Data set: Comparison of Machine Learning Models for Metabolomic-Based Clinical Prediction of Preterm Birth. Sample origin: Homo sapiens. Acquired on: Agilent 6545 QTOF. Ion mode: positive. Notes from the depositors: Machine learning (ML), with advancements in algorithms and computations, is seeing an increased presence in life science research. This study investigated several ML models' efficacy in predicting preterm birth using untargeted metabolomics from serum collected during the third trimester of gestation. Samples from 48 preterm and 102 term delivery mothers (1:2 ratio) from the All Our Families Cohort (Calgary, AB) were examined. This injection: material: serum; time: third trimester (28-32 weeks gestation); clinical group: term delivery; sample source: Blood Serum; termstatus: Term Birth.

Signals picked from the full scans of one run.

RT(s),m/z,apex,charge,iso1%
374,361.219,5.9e2,-,-
375,357.187,8.5e2,-,-
375,132.004,4.8e2,-,-
375,302.232,1.0e3,-,-
375,596.368,7.9e2,-,-
375,236.128,5.1e2,-,-
375,239.162,1.1e3,-,-
376,241.141,5.8e2,-,-
376,237.109,1.0e3,-,-
376,86.517,4.8e2,-,-
376,341.192,3.9e2,-,-
377,521.291,5.4e2,-,-
377,180.048,4.0e2,-,-
377,456.260,3.4e2,-,-
378,144.138,1.6e3,-,-
378,197.078,9.4e2,-,-
378,266.247,3.9e2,-,-
379,639.391,1.9e3,1,33
379,264.157,1.2e3,-,-
379,267.120,8.8e2,-,-
379,105.033,1.2e3,-,-
379,249.109,5.3e2,-,-
379,291.120,4.4e2,-,-
380,223.093,4.9e2,-,-
380,323.146,6.6e2,-,-
380,283.151,3.5e2,-,-
380,683.417,1.2e3,-,-
380,239.125,3.7e2,-,-
380,100.113,3.3e2,-,-
381,261.109,1.2e3,-,-
381,565.318,5.5e2,-,-
381,353.705,3.7e2,-,-
381,363.216,5.1e2,-,-
381,369.186,4.3e2,-,-
381,240.157,3.4e2,-,-
382,223.149,3.9e2,-,-
382,353.203,9.8e2,-,-
382,299.145,8.8e2,-,-
382,279.156,4.1e2,-,-
383,105.934,3.5e2,-,-
383,375.216,1.2e3,-,-
383,209.114,9.7e2,-,-
384,252.156,9.1e2,-,-
384,235.094,7.0e2,-,-
384,727.443,5.8e2,-,-
384,609.344,5.0e2,-,-
384,197.115,3.9e2,-,-
385,357.187,1.1e3,-,-
385,375.718,5.3e2,-,-
385,311.182,3.4e2,-,-
386,252.123,1.1e3,-,-
386,144.138,5.0e2,-,-
386,337.161,1.5e3,-,-
386,255.192,5.1e2,-,-
386,134.097,1.1e3,-,-
386,277.141,5.5e2,-,-
387,397.229,1.1e3,-,-
387,122.096,7.1e2,-,-
387,105.033,5.1e2,-,-
387,123.044,4.1e2,-,-
387,293.135,1.3e3,-,-
387,243.157,1.0e3,-,-
387,653.370,4.3e2,-,-
387,245.132,3.9e2,-,-
388,195.099,9.6e2,-,-
388,433.276,1.4e3,-,-
388,107.950,3.8e2,-,-
388,341.193,7.4e2,-,-
388,279.120,4.0e2,-,-
389,397.731,4.6e2,-,-
389,329.156,3.7e2,-,-
389,419.242,9.1e2,2,40
389,191.104,1.6e3,-,-
389,241.104,3.6e2,-,-
390,246.242,1.5e3,-,-
390,241.177,3.6e2,-,-
390,177.006,3.8e2,-,-
391,89.940,3.6e2,-,-
391,238.177,1.8e3,-,-
391,214.143,1.3e3,-,-
391,382.206,4.2e2,-,-
391,339.177,4.4e2,-,-
392,302.031,6.4e2,-,-
392,943.988,3.4e2,-,-
393,441.255,6.8e2,-,-
393,193.120,9.9e2,-,-
393,432.256,5.9e2,-,-
394,237.146,1.9e3,-,-
394,522.331,6.2e2,-,-
394,86.517,4.8e2,-,-
394,267.120,3.6e2,-,-
394,294.167,5.3e2,-,-
394,149.115,3.7e2,-,-
394,291.157,3.4e2,-,-
395,121.089,1.7e3,-,-
395,205.122,5.8e2,-,-
395,485.281,4.4e2,-,-
395,134.118,4.0e2,-,-
395,463.269,6.7e2,-,-
395,264.232,6.2e2,-,-
